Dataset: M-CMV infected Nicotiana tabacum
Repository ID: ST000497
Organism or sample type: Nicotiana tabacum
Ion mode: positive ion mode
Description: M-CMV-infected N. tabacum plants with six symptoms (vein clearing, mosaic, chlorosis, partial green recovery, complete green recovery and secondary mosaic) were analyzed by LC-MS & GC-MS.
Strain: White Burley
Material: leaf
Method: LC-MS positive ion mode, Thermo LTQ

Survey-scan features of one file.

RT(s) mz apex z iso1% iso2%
208 214.1 6.1e4 - - -
208 219.2 2.7e4 - - -
208 229.0 2.0e4 - - -
208 175.1 1.9e4 - - -
208 228.1 1.5e4 - - -
208 140.1 1.1e4 - - -
208 80.2 1.0e4 - - -
208 242.2 1.0e4 - - -
208 313.3 3.0e4 - - -
208 608.6 2.6e4 - - -
208 146.1 2.0e4 - - -
209 272.3 1.9e4 - - -
209 378.2 1.8e4 - - -
209 176.1 1.5e4 - - -
209 481.6 1.5e4 - - -
209 362.3 1.5e4 - - -
209 383.4 1.3e4 - - -
209 384.3 1.1e4 - - -
209 454.0 1.1e4 - - -
209 363.3 1.1e4 - - -
209 284.2 1.1e4 - - -
210 361.4 2.8e4 - - -
210 407.3 1.9e4 1 39 -
210 159.1 1.6e4 - - -
210 233.4 1.6e4 - - -
210 347.3 2.8e4 - - -
210 348.2 1.1e4 - - -
211 232.1 1.9e4 - - -
211 538.2 1.7e4 - - -
211 346.2 1.6e4 - - -
211 162.1 1.2e4 - - -
211 387.4 1.0e4 - - -
211 97.8 6.0e4 - - -
211 666.9 2.3e4 - - -
211 667.9 2.0e4 1 36 -
211 292.4 1.6e4 - - -
211 665.6 1.3e4 - - -
211 580.7 1.3e4 - - -
211 128.0 1.1e4 - - -
211 353.4 1.0e4 - - -
211 173.1 4.2e4 - - -
211 331.3 3.2e4 - - -
211 666.3 2.0e4 - - -
211 776.8 1.8e4 - - -
211 394.3 1.3e4 - - -
211 292.1 1.2e4 - - -
212 305.2 3.6e4 - - -
212 442.3 1.3e4 - - -
212 349.4 1.2e4 - - -
213 350.3 1.5e4 - - -
213 344.4 2.9e4 - - -
213 475.5 1.8e4 - - -
213 453.5 1.6e4 - - -
213 345.4 1.3e4 - - -
213 335.4 2.9e4 - - -
213 485.4 2.1e4 1 29 -
213 306.2 1.6e4 - - -
213 468.3 1.4e4 - - -
214 523.5 1.2e4 - - -
214 480.5 1.2e4 - - -
214 767.5 1.0e4 - - -
214 315.2 6.1e4 - - -
214 841.5 4.1e4 1 27 -
214 839.3 3.5e4 1 55 -
214 161.0 2.7e4 - - -
214 178.1 2.4e4 - - -
214 347.2 2.3e4 - - -
214 518.3 2.0e4 1 48 -
214 355.3 1.7e4 - - -
214 320.3 1.2e4 - - -
214 92.2 1.1e4 - - -
215 299.2 2.4e4 - - -
215 405.1 2.1e4 - - -
215 329.6 2.0e4 - - -
215 361.3 1.0e4 - - -
215 166.1 5.0e4 - - -
215 612.1 4.4e4 - - -
215 303.6 3.0e4 - - -
215 411.4 2.8e4 - - -
215 406.1 2.1e4 - - -
215 226.2 1.7e4 - - -
215 714.6 1.6e4 - - -
215 597.3 1.5e4 - - -
215 294.3 1.4e4 - - -
215 422.1 1.4e4 - - -
215 419.4 1.4e4 - - -
215 333.2 1.0e4 - - -
216 338.4 4.5e4 1 28 -
216 235.0 4.4e4 - - -
216 220.1 3.3e4 - - -
216 418.3 1.9e4 - - -
216 293.3 1.8e4 - - -
216 580.3 1.7e4 1 61 -
216 270.1 1.7e4 - - -
216 430.4 1.7e4 - - -
216 469.2 1.6e4 - - -
216 452.8 1.5e4 - - -
216 431.9 1.5e4 - - -
216 474.1 1.4e4 - - -
216 298.2 1.4e4 - - -
216 461.3 1.3e4 - - -
216 618.4 1.3e4 - - -
216 341.3 1.2e4 - - -
216 268.1 1.2e4 - - -
216 336.4 1.1e4 - - -
216 354.3 1.1e4 - - -
216 517.5 5.5e4 - - -
216 337.2 5.0e4 - - -
216 415.2 4.8e4 - - -
216 448.2 4.2e4 - - -
216 449.1 3.4e4 - - -
216 221.0 3.3e4 - - -
216 165.2 3.2e4 - - -
216 321.2 3.2e4 1 31 -
216 417.3 3.1e4 - - -
216 416.2 3.1e4 - - -
216 579.2 2.8e4 - - -
216 313.3 2.2e4 - - -
216 275.2 2.2e4 - - -
216 311.3 2.0e4 - - -
216 421.5 1.8e4 - - -
216 331.2 1.8e4 - - -
216 269.2 1.8e4 - - -
216 327.3 1.7e4 - - -
216 471.3 1.6e4 - - -
216 353.3 1.4e4 - - -
216 464.5 1.4e4 1 43 -
216 456.9 1.2e4 - - -
216 433.4 1.2e4 - - -
216 694.9 1.0e4 - - -
216 445.2 5.3e4 - - -
216 595.2 4.6e4 1 37 -
216 420.3 3.7e4 - - -
216 451.1 3.4e4 1 49 -
216 358.4 2.7e4 - - -
216 316.3 2.5e4 - - -
216 362.0 2.5e4 - - -
216 516.7 2.5e4 - - -
216 450.2 2.4e4 - - -
216 330.2 2.4e4 - - -
216 593.2 2.4e4 - - -
216 332.3 2.0e4 - - -
216 617.4 2.0e4 - - -
216 348.3 1.9e4 - - -
216 512.3 1.8e4 - - -
216 407.3 1.7e4 - - -
216 534.4 1.6e4 - - -
216 289.3 1.4e4 - - -
216 598.4 1.2e4 1 60 -
216 689.5 1.1e4 - - -
216 317.2 1.0e4 - - -
217 611.1 4.7e4 - - -
217 594.2 3.9e4 - - -
217 413.4 3.8e4 - - -
217 414.3 3.2e4 - - -
217 616.2 2.2e4 - - -
217 228.2 2.2e4 - - -
217 404.5 1.9e4 - - -
217 481.0 1.5e4 - - -
217 390.4 1.4e4 - - -
217 570.0 1.4e4 - - -
217 516.2 1.2e4 - - -
217 427.3 1.1e4 - - -
217 715.5 1.0e4 - - -
217 487.4 2.8e4 - - -
217 610.0 2.6e4 - - -
217 376.4 2.4e4 - - -
217 340.2 2.4e4 - - -
217 297.1 1.9e4 - - -
217 335.1 1.8e4 - - -
217 140.1 1.7e4 - - -
217 284.3 1.7e4 - - -
217 286.4 1.5e4 - - -
217 481.6 1.4e4 - - -
217 760.2 1.4e4 - - -
217 431.0 1.2e4 - - -
218 357.3 3.0e4 - - -
218 886.4 1.5e4 1 19 -
218 314.3 1.0e4 - - -
218 863.6 2.7e4 - - -
218 699.7 2.3e4 - - -
218 285.2 2.0e4 - - -
218 260.2 1.6e4 - - -
218 380.3 1.4e4 - - -
218 385.4 1.0e4 - - -
218 722.5 2.3e4 - - -
219 225.2 2.6e4 - - -
219 343.3 1.1e4 - - -
220 327.3 2.7e4 - - -
220 299.3 2.2e4 - - -
220 323.1 1.9e4 - - -
220 300.3 1.5e4 - - -
220 328.3 1.4e4 - - -
220 271.4 1.8e4 - - -
220 526.3 1.1e4 - - -
220 290.4 1.7e4 - - -
220 750.2 1.5e4 - - -
220 459.4 1.1e4 - - -
220 460.4 1.1e4 - - -
220 755.5 1.1e4 - - -
220 325.3 1.0e4 - - -
221 519.1 4.2e4 1 33 -
221 406.2 1.9e4 - - -
221 208.1 1.8e4 - - -
221 411.4 1.6e4 - - -
221 478.4 1.1e4 - - -
221 501.3 1.1e4 - - -
221 485.5 1.0e4 - - -
221 388.2 1.7e4 - - -
221 468.4 1.5e4 - - -
221 415.4 1.1e4 - - -
222 823.4 6.2e4 1 48 -
222 845.6 1.5e4 1 49 -
222 378.3 1.5e4 - - -
222 379.3 2.8e4 - - -
223 236.1 2.9e4 - - -
223 145.1 2.5e4 - - -
223 686.3 2.4e4 1 32 -
223 162.1 1.9e4 - - -
223 272.0 1.6e4 - - -
223 364.3 1.3e4 - - -
223 144.1 1.2e4 - - -
223 334.4 1.6e4 - - -
223 659.3 1.3e4 - - -
224 105.2 2.9e4 - - -
224 543.6 1.3e4 - - -
224 215.2 1.3e4 - - -
224 326.2 1.2e4 - - -
224 874.8 1.4e4 - - -
224 759.5 1.4e4 - - -
225 209.1 2.4e4 - - -
225 360.3 1.6e4 - - -
225 521.5 3.6e4 - - -
225 365.3 1.7e4 - - -
225 544.5 1.2e4 - - -
225 442.3 1.2e4 1 23 -
225 517.3 1.0e4 - - -
226 472.4 1.0e4 - - -
226 331.3 2.4e4 1 37 -
226 176.1 1.8e4 - - -
226 401.4 1.8e4 - - -
226 247.3 1.3e4 - - -
226 861.6 3.4e4 1 39 -
226 838.6 3.4e4 - - -
226 270.2 2.3e4 - - -
226 821.3 1.3e4 1 83 -
226 892.2 1.1e4 1 63 -
226 131.1 1.1e4 - - -
226 461.8 1.0e4 - - -
227 345.3 1.3e4 - - -
227 492.5 2.0e4 - - -
227 493.5 2.0e4 1 34 -
227 296.1 1.5e4 - - -
227 146.1 1.3e4 - - -
227 303.5 1.3e4 - - -
227 89.1 1.1e4 - - -
227 823.6 1.0e4 1 44 -
228 124.0 3.5e4 - - -
228 375.5 1.9e4 - - -
228 362.3 1.2e4 - - -
228 264.2 1.0e4 - - -
228 225.2 2.7e4 - - -
228 226.2 1.7e4 - - -
229 619.1 1.6e4 - - -
229 856.2 1.2e4 - - -
229 299.0 4.9e4 - - -
229 315.5 2.1e4 - - -
229 423.5 2.0e4 1 22 -
229 300.1 1.9e4 - - -
230 167.0 5.9e4 - - -
230 172.1 5.0e4 - - -
230 149.1 3.8e4 - - -
230 298.1 1.8e4 - - -
230 283.3 1.4e4 - - -
230 536.2 1.2e4 - - -
230 312.2 1.0e4 - - -
230 185.1 4.0e4 - - -
230 246.1 1.5e4 - - -
231 233.3 2.8e4 - - -
231 251.2 2.4e4 - - -
231 273.3 1.1e4 - - -
231 361.4 2.6e4 - - -
231 360.4 2.5e4 - - -
231 377.2 2.2e4 - - -
231 258.1 2.2e4 - - -
231 383.4 1.9e4 - - -
231 345.3 1.9e4 - - -
231 517.1 1.5e4 1 47 -
231 382.4 1.3e4 - - -
231 346.3 1.1e4 - - -
231 534.2 1.0e4 - - -
232 319.1 4.7e4 1 28 -
232 378.2 3.7e4 1 40 18
232 259.1 2.1e4 - - -
232 359.4 1.7e4 - - -
232 241.2 1.4e4 - - -
232 376.3 1.4e4 - - -
232 821.4 1.4e4 - - -
232 257.2 1.3e4 - - -
232 538.4 1.0e4 - - -
232 239.3 2.7e4 - - -
232 188.1 1.9e4 - - -
232 335.3 1.2e4 - - -
232 956.2 1.0e4 - - -
233 389.4 3.2e4 - - -
233 390.5 2.4e4 - - -
233 114.1 1.7e4 - - -
233 393.3 1.6e4 - - -
233 446.3 1.4e4 - - -
233 343.3 1.0e4 - - -
233 445.4 2.1e4 - - -
233 321.3 1.9e4 - - -
233 397.4 1.9e4 - - -
233 838.3 1.7e4 - - -
233 316.2 1.6e4 - - -
233 398.3 1.3e4 - - -
233 837.5 1.2e4 - - -
234 821.2 5.8e4 1 57 -
234 823.2 3.0e4 1 45 -
234 843.5 2.1e4 1 48 -
234 820.5 1.6e4 - - -
234 313.3 1.4e4 - - -
234 473.7 2.8e4 - - -
234 395.4 4.7e4 1 19 -
234 456.6 2.7e4 - - -
234 475.1 1.9e4 - - -
234 619.8 1.1e4 - - -
235 373.2 3.0e4 1 35 -
235 478.5 1.9e4 - - -
235 476.4 3.6e4 - - -
235 477.5 3.0e4 - - -
235 193.3 2.5e4 - - -
235 250.2 1.9e4 - - -
235 323.3 1.1e4 - - -
236 233.3 5.4e4 - - -
236 293.4 2.6e4 - - -
236 216.1 1.9e4 - - -
236 467.5 1.8e4 - - -
236 468.5 1.5e4 - - -
236 463.3 1.0e4 - - -
236 319.2 5.0e4 1 30 -
236 363.4 1.3e4 - - -
236 519.3 1.2e4 - - -
237 362.3 2.0e4 - - -
237 341.3 1.6e4 - - -
237 232.1 2.6e4 - - -
237 381.4 2.3e4 - - -
237 451.2 1.8e4 - - -
237 318.2 1.7e4 - - -
237 968.7 1.1e4 - - -
237 388.1 1.1e4 - - -
237 333.4 1.1e4 - - -
237 314.3 1.0e4 - - -
237 355.3 3.3e4 - - -
237 356.3 3.2e4 - - -
237 316.3 1.7e4 - - -
237 357.4 1.5e4 - - -
237 317.2 1.5e4 - - -
237 315.2 1.5e4 - - -
237 351.2 1.3e4 - - -
237 334.2 1.2e4 - - -
237 352.2 1.0e4 - - -
237 310.2 1.0e4 - - -
238 189.1 5.7e4 - - -
238 333.2 1.7e4 - - -
238 306.2 1.5e4 - - -
238 337.3 1.1e4 - - -
238 238.2 2.6e4 - - -
238 524.4 1.1e4 - - -
238 618.4 1.0e4 - - -
239 489.4 1.2e4 - - -
240 320.1 5.2e4 - - -
240 303.3 4.5e4 - - -
240 602.1 2.1e4 - - -
240 604.2 2.0e4 - - -
240 318.3 1.9e4 - - -
240 605.3 1.3e4 1 51 -
240 401.3 1.2e4 - - -
240 603.3 3.1e4 - - -
240 624.5 2.2e4 - - -
240 86.3 2.0e4 - - -
240 262.2 1.9e4 - - -
240 212.0 3.2e4 - - -
240 323.3 2.4e4 - - -
240 242.2 1.9e4 - - -
240 290.2 1.2e4 - - -
240 388.4 1.0e4 - - -
241 173.1 5.0e4 - - -
241 264.2 3.3e4 - - -
241 839.4 1.2e4 - - -
241 511.4 1.1e4 - - -
241 389.4 1.0e4 - - -
241 282.2 3.3e4 - - -
241 454.5 2.7e4 - - -
241 223.1 2.0e4 - - -
241 221.2 1.5e4 - - -
241 452.2 1.5e4 - - -
241 840.0 1.4e4 - - -
241 366.3 1.1e4 - - -
242 225.2 3.6e4 - - -
